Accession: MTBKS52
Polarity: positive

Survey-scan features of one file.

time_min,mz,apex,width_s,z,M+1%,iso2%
3.40,145.932,1.4e1,5,-,-,-
3.42,158.008,1.5e1,5,-,-,-
3.46,141.958,3.8e1,5,-,-,-
3.46,139.024,1.5e1,3,-,-,-
3.48,787.230,3.1e1,5,-,-,-
3.51,112.015,1.2e1,8,-,-,-
3.53,611.164,6.1e1,5,-,-,-
3.53,186.957,3.1e1,7,-,-,-
3.53,158.002,1.7e1,3,-,-,-
3.54,128.952,4.2e1,49,-,-,-
3.57,457.108,2.6e1,5,-,-,-
3.57,163.094,2.4e1,2,-,-,-
3.57,127.073,2.1e1,3,-,-,-
3.57,233.982,1.7e1,3,-,-,-
3.59,141.960,3.9e1,17,-,-,-
3.62,436.180,2.3e1,11,-,-,-
3.63,1215.198,4.6e1,4,-,-,-
3.63,1183.271,4.1e1,3,-,-,-
3.63,680.059,3.9e1,2,-,-,-
3.63,1741.428,3.0e1,3,-,-,-
3.63,338.547,2.3e1,3,-,-,-
3.63,586.301,1.4e1,3,-,-,-
3.64,693.070,5.1e1,4,1,18,-
3.65,158.002,1.4e1,5,-,-,-
3.67,177.056,6.0e1,3,-,-,-
3.68,727.202,3.8e1,4,-,-,-
3.70,457.116,1.6e1,4,-,-,-
3.70,467.119,4.4e1,3,-,-,-
3.70,565.154,1.6e1,6,-,-,-
3.72,773.219,4.0e1,4,-,-,-
3.72,401.158,3.8e1,3,-,-,-
3.73,113.964,5.9e1,86,-,-,-
3.74,467.126,1.2e1,4,-,-,-
3.76,186.959,2.4e1,4,-,-,-
3.81,743.198,2.9e1,4,-,-,-
3.81,461.104,1.6e1,4,-,-,-
3.82,614.136,3.9e1,4,-,-,-
3.82,318.035,2.1e1,6,-,-,-
3.83,635.079,5.7e1,7,-,-,-
3.83,1183.273,5.5e1,2,1,52,-
3.83,680.063,5.2e1,3,-,-,-
3.83,607.600,3.5e1,6,-,-,-
3.83,681.081,3.0e1,3,-,-,-
3.83,609.099,2.1e1,3,-,-,-
3.83,207.065,1.5e1,4,-,-,-
3.84,584.774,2.7e1,3,-,-,-
3.84,634.557,1.9e1,4,-,-,-
3.85,388.250,1.9e1,3,-,-,-
3.87,1214.207,4.2e1,7,-,-,-
3.87,608.604,2.9e1,5,1,44,-
3.87,409.185,2.9e1,5,-,-,-
3.87,186.958,2.3e1,6,-,-,-
3.87,580.602,1.9e1,5,-,-,-
3.87,598.143,1.5e1,5,-,-,-
3.87,111.987,1.3e1,5,-,-,-
3.88,408.179,6.0e1,4,-,-,-
3.88,564.147,4.7e1,4,-,-,-
3.88,1216.215,3.0e1,6,-,-,-
3.89,422.161,3.5e1,3,-,-,-
3.89,615.152,1.5e1,3,-,-,-
3.90,1167.272,4.3e1,3,-,-,-
3.90,1199.216,4.2e1,2,-,-,-
3.90,600.104,3.6e1,3,-,-,-
3.90,599.596,2.1e1,3,-,-,-
3.91,1151.286,4.9e1,4,-,-,-
3.91,310.041,1.8e1,5,-,-,-
3.92,592.109,5.1e1,5,-,-,-
3.92,723.086,3.6e1,3,-,-,-
3.93,385.124,4.0e1,3,-,-,-
3.93,411.191,2.9e1,4,-,-,-
3.94,668.080,1.5e1,3,-,-,-
3.95,609.149,6.0e1,4,-,-,-
3.95,545.036,3.3e1,3,-,-,-
3.95,1273.224,1.2e1,3,-,-,-
3.96,667.086,4.3e1,4,-,-,-
3.96,333.035,2.1e1,3,-,-,-
3.96,158.006,1.7e1,7,-,-,-
3.97,516.139,3.2e1,2,-,-,-
3.97,141.959,3.2e1,10,-,-,-
3.97,787.192,2.3e1,2,-,-,-
4.02,141.964,3.4e1,4,-,-,-
4.02,112.960,1.6e1,4,-,-,-
4.03,191.145,3.7e1,3,-,-,-
4.03,411.201,3.1e1,3,-,-,-
4.04,113.966,4.7e1,7,-,-,-
4.05,660.803,2.1e1,2,-,-,-
4.05,610.253,2.0e1,4,-,-,-
4.06,186.955,3.2e1,5,-,-,-
4.06,111.021,2.4e1,11,-,-,-
4.07,272.112,1.6e1,2,-,-,-
4.08,588.145,5.2e1,3,-,-,-
4.08,128.950,3.2e1,3,-,-,-
4.08,569.865,1.8e1,3,-,-,-
4.08,158.002,1.3e1,9,-,-,-
4.08,619.065,3.0e1,2,-,-,-
4.10,141.959,3.0e1,7,-,-,-
4.10,186.962,2.7e1,8,-,-,-
4.12,293.065,4.3e1,4,-,-,-
4.12,481.969,2.2e1,4,-,-,-
4.12,1409.166,1.8e1,3,-,-,-
4.14,481.088,1.5e1,4,-,-,-
4.15,169.052,1.2e1,3,-,-,-
4.16,375.124,2.2e1,3,-,-,-
4.17,603.106,3.2e1,4,1,28,-
4.17,610.261,2.8e1,6,-,-,-
4.18,956.137,2.3e1,4,1,87,57
4.18,660.082,1.7e1,4,-,-,-
4.19,592.106,6.1e1,3,2,59,-
4.19,619.072,5.8e1,3,-,-,-
4.19,1694.452,4.2e1,2,-,-,-
4.19,591.607,3.0e1,2,-,-,-
4.19,330.549,3.0e1,5,-,-,-
4.19,1131.288,2.5e1,3,-,-,-
4.19,1748.366,2.3e1,4,-,-,-
4.19,584.117,1.9e1,3,-,-,-
4.19,594.120,1.6e1,4,-,-,-
4.19,331.548,1.3e1,4,-,-,-
4.19,664.067,5.8e1,4,1,56,-
4.19,659.078,2.1e1,4,-,-,-
4.21,181.049,4.5e1,4,-,-,-
4.22,579.165,1.6e1,3,-,-,-
4.24,655.195,2.3e1,3,-,-,-
4.24,481.266,2.2e1,4,-,-,-
4.24,111.982,1.5e1,17,-,-,-
4.25,128.953,4.3e1,10,-,-,-
4.26,610.262,2.1e1,3,-,-,-
4.27,237.190,4.7e1,4,-,-,-
4.27,111.019,3.7e1,22,-,-,-
4.28,611.162,2.8e1,4,-,-,-
4.30,651.084,4.3e1,3,1,36,-
4.30,529.037,3.6e1,3,-,-,-
4.30,325.035,2.1e1,3,-,-,-
4.30,595.719,1.9e1,3,-,-,-
4.30,738.069,1.7e1,3,-,-,-
4.30,528.034,1.4e1,3,-,-,-
4.31,533.166,2.5e1,5,-,-,-
4.31,594.151,2.1e1,4,-,-,-
4.32,115.965,1.2e1,11,-,-,-
4.34,787.229,2.0e1,3,-,-,-
4.35,279.170,1.7e1,4,-,-,-
4.38,111.983,2.0e1,7,-,-,-
4.39,113.966,4.8e1,7,-,-,-
4.39,741.202,4.2e1,4,-,-,-
4.39,186.956,3.0e1,7,-,-,-
4.39,112.958,1.3e1,8,-,-,-
4.40,114.975,1.2e1,4,-,-,-
4.41,780.185,5.6e1,3,-,-,-
4.41,197.082,3.0e1,3,-,-,-
4.41,812.111,2.1e1,3,-,-,-
4.41,427.042,1.5e1,4,-,-,-
4.41,406.053,2.6e1,2,-,-,-
4.42,755.186,3.5e1,4,-,-,-
4.42,518.205,1.9e1,3,-,-,-
4.42,665.084,1.8e1,6,-,-,-
4.43,771.203,4.4e1,4,-,-,-
4.43,1573.402,3.9e1,2,-,-,-
4.43,801.190,3.0e1,5,-,-,-
4.43,803.184,1.6e1,5,-,-,-
4.44,628.495,4.4e1,3,1,51,-
4.44,559.050,2.5e1,3,-,-,-
4.44,373.244,1.8e1,5,-,-,-
4.45,624.152,3.4e1,3,-,-,-
4.45,785.189,3.0e1,2,-,-,-
4.45,421.056,1.8e1,3,-,-,-
4.49,737.091,3.5e1,4,-,-,-
4.49,468.229,1.7e1,3,-,-,-
4.50,130.968,5.5e1,26,-,-,-
4.50,611.160,3.5e1,7,-,-,-
4.50,737.401,2.3e1,4,-,-,-
4.50,736.741,2.2e1,3,-,-,-
4.52,128.952,5.6e1,95,-,-,-
4.52,111.019,3.8e1,18,-,-,-
4.53,801.209,4.3e1,4,-,-,-
4.53,115.968,1.7e1,5,-,-,-
4.54,801.225,4.8e1,5,-,-,-
4.54,536.222,1.4e1,6,-,-,-
4.54,706.130,1.4e1,4,-,-,-
4.54,655.152,1.3e1,3,-,-,-
4.55,596.159,5.3e1,6,1,41,-
4.55,777.075,1.9e1,4,-,-,-
4.55,171.997,1.3e1,11,-,-,-
4.56,715.128,4.6e1,3,-,-,-
4.56,578.163,1.2e1,8,-,-,-
4.57,113.964,5.4e1,19,-,-,-
4.58,112.018,1.5e1,9,-,-,-
4.58,496.215,2.4e1,3,-,-,-
4.58,611.156,2.2e1,6,-,-,-
4.59,596.168,3.2e1,5,-,-,-
4.59,114.967,1.3e1,5,-,-,-
4.60,609.182,3.4e1,3,-,-,-
4.60,578.151,1.6e1,5,-,-,-
4.61,302.207,1.9e1,3,-,-,-
4.62,158.001,1.3e1,5,-,-,-
4.64,110.016,1.2e1,12,-,-,-
4.65,581.146,3.0e1,3,-,-,-
4.67,670.181,2.5e1,2,-,-,-
4.67,324.128,2.2e1,2,-,-,-
4.68,358.141,5.6e1,4,-,-,-
4.68,137.061,3.3e1,3,-,-,-
4.69,608.369,1.6e1,4,-,-,-
